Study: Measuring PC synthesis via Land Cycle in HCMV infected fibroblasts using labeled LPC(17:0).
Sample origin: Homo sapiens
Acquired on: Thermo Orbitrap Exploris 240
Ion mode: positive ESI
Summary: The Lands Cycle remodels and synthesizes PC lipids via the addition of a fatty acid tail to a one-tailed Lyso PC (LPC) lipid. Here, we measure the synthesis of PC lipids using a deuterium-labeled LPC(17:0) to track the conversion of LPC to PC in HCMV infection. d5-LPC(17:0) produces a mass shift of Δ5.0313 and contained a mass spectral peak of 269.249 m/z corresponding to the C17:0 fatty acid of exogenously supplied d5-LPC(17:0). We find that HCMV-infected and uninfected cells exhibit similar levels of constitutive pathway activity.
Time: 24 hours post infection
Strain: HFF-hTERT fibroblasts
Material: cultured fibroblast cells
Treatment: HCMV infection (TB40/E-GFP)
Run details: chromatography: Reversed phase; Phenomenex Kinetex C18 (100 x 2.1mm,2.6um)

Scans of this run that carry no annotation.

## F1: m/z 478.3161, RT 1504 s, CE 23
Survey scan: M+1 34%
M/Z int
83.0435 93
207.9801 98
209.1418 100
215.9627 100
228.9660 87
321.3228 97
441.5179 94
455.4400 89

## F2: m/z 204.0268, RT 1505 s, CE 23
M/Z int
70.9633 14
204.0272 100

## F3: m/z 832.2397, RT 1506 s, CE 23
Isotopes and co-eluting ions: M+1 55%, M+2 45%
M/Z int
112.8595 7
137.1351 7
221.0842 10
228.9706 13
239.0958 12
281.0508 10
299.0623 21
355.0701 100
415.0360 15
427.2530 7
457.0129 8
503.1050 9
787.5144 8

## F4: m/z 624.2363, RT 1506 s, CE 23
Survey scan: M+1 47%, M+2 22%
M/Z int
96.7553 20
228.9618 100
267.2091 20
271.8558 20
321.5438 22

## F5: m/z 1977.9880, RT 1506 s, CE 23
M/Z int
189.4254 30
202.0895 61
226.8385 29
228.9708 100
361.0517 36
641.5895 34

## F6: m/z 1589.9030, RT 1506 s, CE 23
M/Z int
172.1087 57
176.8102 64
189.7714 59
200.4046 66
202.0893 100
204.5891 67
213.5408 63
231.9043 59
275.1302 61
466.7492 69
483.3248 55
486.8003 68
496.6879 70
598.2745 68
653.8315 69
681.4805 70
1071.8497 67
1507.2847 86

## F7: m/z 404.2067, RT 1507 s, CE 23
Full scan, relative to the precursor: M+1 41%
M/Z int
66.0135 100
121.1609 98
147.0381 98
239.9118 90
336.9382 90

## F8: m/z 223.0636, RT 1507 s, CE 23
M/Z int
115.8760 16
118.8630 14
183.1808 14
201.0457 16
202.0894 24
223.0635 100

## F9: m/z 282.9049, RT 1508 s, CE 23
M/Z int
69.0780 73
94.8859 87
113.9715 90
231.1408 100

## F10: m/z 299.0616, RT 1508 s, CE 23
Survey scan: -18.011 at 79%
M/Z int
60.0039 39
179.0370 43
225.1273 100

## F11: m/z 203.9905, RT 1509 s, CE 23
M/Z int
175.1259 16
190.0185 17
203.9905 100

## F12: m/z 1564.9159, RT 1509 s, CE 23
M/Z int
151.7955 100
199.2411 84
199.6358 82
218.9143 91

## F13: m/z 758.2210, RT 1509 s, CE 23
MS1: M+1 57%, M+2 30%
M/Z int
86.0107 5
149.0453 12
167.0553 9
221.0847 16
239.0953 19
262.7744 6
269.1844 5
281.0510 33
299.0616 100
341.0172 8
355.0699 42
359.0275 37
415.0352 28
429.0877 61
448.1983 5
503.1068 53
570.7218 6
644.2483 6
738.8679 7

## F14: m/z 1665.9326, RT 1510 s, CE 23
M/Z int
900.9342 100

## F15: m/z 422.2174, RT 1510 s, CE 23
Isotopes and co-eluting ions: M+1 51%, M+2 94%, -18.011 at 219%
M/Z int
54.6046 45
91.3274 54
99.2978 45
142.3990 52
144.2035 48
202.0894 100
265.7755 45
387.2865 55

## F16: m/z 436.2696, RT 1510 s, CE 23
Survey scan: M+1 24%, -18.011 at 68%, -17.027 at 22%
M/Z int
72.0780 64
129.8876 100
130.1224 78
362.0832 85

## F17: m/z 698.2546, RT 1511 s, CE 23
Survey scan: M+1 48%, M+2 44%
M/Z int
80.9482 87
115.8687 100
144.0262 79
158.9371 77
163.9034 78
181.8372 77
228.9643 83
320.9597 81
369.1210 92
586.6368 93

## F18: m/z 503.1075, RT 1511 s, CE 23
M/Z int
102.8487 33
142.0650 25
149.0454 42
179.7830 27
213.1606 26
228.9592 84
228.9743 42
241.1173 26
281.0503 33
299.0616 100
359.0255 26
415.0361 72

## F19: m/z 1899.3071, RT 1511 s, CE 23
M/Z int
202.0777 100
206.8767 22
363.2749 21
364.7076 20
482.8569 22
629.7521 20
648.4988 21
784.4060 20
832.3998 19
938.3834 20
980.1406 19
993.7857 20
1190.0718 22
1203.4979 20

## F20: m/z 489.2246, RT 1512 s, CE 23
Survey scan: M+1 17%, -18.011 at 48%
M/Z int
81.9032 5
86.9116 5
88.9782 6
111.0575 6
138.0978 6
187.8949 5
202.0774 33
284.8062 6
489.2254 100

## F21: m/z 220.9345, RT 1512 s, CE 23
M/Z int
55.9568 16
67.9367 16
77.0354 19
90.9768 68
130.0370 16
166.9227 17
202.0782 100
209.0556 19

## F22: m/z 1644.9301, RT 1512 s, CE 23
M/Z int
155.6196 20
159.0410 19
188.2572 18
202.0778 100
203.0800 16
205.1086 19
217.6385 20
228.9615 62
266.9036 18
424.4075 18
428.0699 19
445.0031 21
642.0076 20
683.8678 21
999.6597 21

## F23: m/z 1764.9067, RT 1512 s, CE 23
M/Z int
182.6470 19
202.0783 100
236.5154 17
392.7287 16
401.1064 17
507.1407 19
882.3801 18
1289.3602 19
1422.8418 19

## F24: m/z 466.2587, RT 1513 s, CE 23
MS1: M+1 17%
M/Z int
90.9421 16
171.0512 14
201.1464 15
202.0777 100
386.8099 18
397.1281 16

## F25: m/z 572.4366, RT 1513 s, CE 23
M/Z int
133.0858 26
136.0019 25
202.0781 100
351.1324 22
354.3698 22
503.1198 25

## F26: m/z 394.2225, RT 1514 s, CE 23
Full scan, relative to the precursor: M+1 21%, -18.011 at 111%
M/Z int
65.9325 14
67.9519 17
85.9645 17
88.9782 24
148.8514 17
202.0779 100
208.8999 17
211.0200 18
213.8263 16
228.9614 22
236.7446 18
390.8989 17

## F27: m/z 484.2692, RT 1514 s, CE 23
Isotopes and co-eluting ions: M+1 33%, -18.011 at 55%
M/Z int
131.9952 15
162.0466 15
202.0775 100
322.7009 16
334.2855 16
484.2746 74

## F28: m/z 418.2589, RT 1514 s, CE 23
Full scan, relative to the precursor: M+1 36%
M/Z int
72.8295 19
73.3528 19
83.3662 18
96.9587 20
99.4651 17
111.4781 17
117.4996 17
139.2829 18
202.0775 100
336.5247 20

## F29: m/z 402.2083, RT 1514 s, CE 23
M/Z int
84.0914 18
105.0303 19
111.0331 17
113.9150 17
165.1743 16
202.0777 100
222.1505 16
234.0793 18

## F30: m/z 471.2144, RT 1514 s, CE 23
M/Z int
68.0137 16
81.8884 15
82.8812 16
147.8768 14
200.0791 17
228.9621 22
301.0419 15
343.7576 15
471.2133 100

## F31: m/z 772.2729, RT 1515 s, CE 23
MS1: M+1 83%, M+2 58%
M/Z int
107.9668 84
228.9646 100
294.0289 77
440.5327 67
598.3862 75

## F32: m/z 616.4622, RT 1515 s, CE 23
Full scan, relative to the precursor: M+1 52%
M/Z int
87.8898 64
89.0599 100
89.1107 86
103.0355 77
126.9034 82
143.0340 76
176.1531 83
215.0447 90
228.9598 86
283.0400 82
312.7224 74
358.4053 72
459.3092 72

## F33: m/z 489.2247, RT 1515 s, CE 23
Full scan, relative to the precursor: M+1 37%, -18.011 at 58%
M/Z int
57.4743 82
63.5442 79
68.4794 77
69.4960 77
69.7068 84
71.5536 77
79.4431 95
82.4951 83
92.0765 100
128.2301 79
129.4242 80
148.4471 87
285.9404 80
299.3842 83

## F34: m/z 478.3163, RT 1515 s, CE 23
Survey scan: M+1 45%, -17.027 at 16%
M/Z int
85.0052 87
154.8682 94
174.8623 96
380.9500 97
462.5129 100

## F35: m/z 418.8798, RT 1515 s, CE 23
M/Z int
56.8940 100
91.0888 97
110.9795 87
117.0493 99
118.8994 94
167.1903 92
370.7447 86

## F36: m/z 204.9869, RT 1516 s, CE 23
M/Z int
88.9781 21
121.1320 13
123.0543 15
136.8976 14
204.9875 100

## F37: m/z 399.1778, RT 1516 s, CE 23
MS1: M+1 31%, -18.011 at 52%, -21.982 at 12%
M/Z int
74.1674 2
103.0872 2
105.6126 2
145.8086 2
161.8257 2
200.7425 2
332.6401 2
399.1775 100

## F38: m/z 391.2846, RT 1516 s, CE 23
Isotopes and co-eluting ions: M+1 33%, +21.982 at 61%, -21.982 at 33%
M/Z int
80.9483 84
88.8649 89
133.0756 100
139.8745 90
292.0037 83
318.1375 82

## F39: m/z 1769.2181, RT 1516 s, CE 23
M/Z int
214.2062 76
267.5641 76
270.4115 84
272.0318 96
285.4678 69
448.4297 100
745.1599 76
1402.8596 81
1603.7598 91

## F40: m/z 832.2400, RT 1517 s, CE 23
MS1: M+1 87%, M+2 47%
M/Z int
105.9211 7
178.9239 7
221.0843 16
228.9628 9
239.0952 9
254.7951 7
281.0511 16
288.3307 7
299.0620 24
324.8891 6
334.3446 6
355.0697 100
415.0362 11
429.0901 10
452.2989 7
676.3487 7

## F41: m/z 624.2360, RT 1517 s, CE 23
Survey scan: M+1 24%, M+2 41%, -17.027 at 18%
M/Z int
228.9658 100
230.0869 20
230.7634 19
397.7140 22
440.5341 20

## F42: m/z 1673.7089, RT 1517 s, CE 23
M/Z int
152.4429 84
152.8006 73
208.4739 69
268.3175 100
268.3410 70
281.7266 69
300.0495 82
405.2770 76
1586.0286 85

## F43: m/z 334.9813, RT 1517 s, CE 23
M/Z int
50.1288 86
50.3825 100
59.2366 84
261.4714 100
322.6479 87

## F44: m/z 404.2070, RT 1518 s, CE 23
M/Z int
91.1083 62
113.8410 73
128.0078 67
228.9653 100
243.0709 67
291.1314 76
297.3206 69

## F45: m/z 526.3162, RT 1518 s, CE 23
M/Z int
69.0997 36
88.9784 48
150.1061 39
202.0894 81
212.1637 41
228.9585 100
228.9740 81
308.2424 43
449.4298 38

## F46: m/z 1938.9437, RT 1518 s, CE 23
M/Z int
175.9810 60
202.0893 100
228.9618 62
272.1680 62
766.9308 65
1174.7374 56
1698.3855 73
1812.2200 82

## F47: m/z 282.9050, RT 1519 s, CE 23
M/Z int
75.9742 100
90.0916 97
164.1047 97
202.1849 100
225.9575 100

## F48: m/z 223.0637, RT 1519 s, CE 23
M/Z int
188.8249 24
202.0895 46
223.0640 100

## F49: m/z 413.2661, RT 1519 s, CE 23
M/Z int
99.0699 30
138.8645 30
172.0601 29
201.0697 38
234.1314 28
236.8975 27
413.2668 100

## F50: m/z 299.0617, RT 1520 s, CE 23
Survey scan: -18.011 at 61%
M/Z int
72.0085 47
74.0557 52
116.0638 50
149.9352 52
204.2597 52
225.1273 100
228.9688 55
244.8619 49
299.0613 59

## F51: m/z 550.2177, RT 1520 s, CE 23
M/Z int
133.9310 100
185.8703 86
220.7529 86
387.0202 85
392.4620 85
405.1360 95
427.2686 98
427.6602 90

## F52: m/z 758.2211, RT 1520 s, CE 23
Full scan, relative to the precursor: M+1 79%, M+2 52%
M/Z int
80.9481 7
84.8962 5
149.0450 15
167.0555 7
168.7884 6
221.0849 17
225.0435 12
239.0955 22
281.0507 34
284.2363 5
295.1034 7
299.0616 100
341.0183 13
355.0702 38
359.0289 43
384.6948 5
415.0368 48
429.0883 62
452.1819 6
503.1070 54
645.3896 6
747.7317 5

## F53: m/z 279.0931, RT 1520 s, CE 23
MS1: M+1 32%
M/Z int
51.9479 5
94.0663 6
113.8636 5
116.0095 5
183.2184 6
279.0930 100

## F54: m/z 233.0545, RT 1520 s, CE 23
M/Z int
87.1115 12
88.9781 19
169.1241 13
180.9759 12
228.9595 31
228.9742 27
233.0544 100

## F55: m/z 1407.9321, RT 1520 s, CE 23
M/Z int
386.6374 85
969.1262 100
1181.8721 94

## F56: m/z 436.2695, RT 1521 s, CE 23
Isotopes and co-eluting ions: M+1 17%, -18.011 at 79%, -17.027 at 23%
M/Z int
53.2930 93
55.1104 88
63.4510 84
63.5810 90
74.4197 96
78.5246 75
102.9873 71
103.4729 100
130.3589 83
161.7563 67
166.3605 72
205.8360 81

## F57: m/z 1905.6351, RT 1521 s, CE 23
M/Z int
256.4721 100
267.7289 92
268.7848 88
499.9118 84
537.6787 87
591.3144 88

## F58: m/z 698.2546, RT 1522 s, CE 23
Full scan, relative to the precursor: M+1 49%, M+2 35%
M/Z int
143.9639 82
153.1850 79
228.9622 77
616.2077 100

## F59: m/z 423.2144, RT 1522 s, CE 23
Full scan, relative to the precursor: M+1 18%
M/Z int
68.9748 5
98.1042 5
317.0835 5
341.8503 5
423.2137 100

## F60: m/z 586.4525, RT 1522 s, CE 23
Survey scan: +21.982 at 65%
M/Z int
65.8889 87
83.0066 82
85.1046 67
225.2596 83
263.9640 87
357.8897 79
512.3171 78
529.1615 86
548.4705 100

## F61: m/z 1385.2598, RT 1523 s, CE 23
M/Z int
228.9685 100
245.7429 43
278.8832 46
410.8224 45
487.5859 51
502.7602 63
587.1943 57
600.6597 50
624.4163 50
857.8225 46
867.1769 55
1327.4161 63

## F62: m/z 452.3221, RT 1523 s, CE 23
M/Z int
194.9973 57
202.0893 100
220.0602 50
235.2130 47
439.3302 51

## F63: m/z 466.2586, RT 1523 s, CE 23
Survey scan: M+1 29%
M/Z int
139.9753 83
183.9515 77
191.9996 100
255.8555 86
256.7298 81
347.9868 94
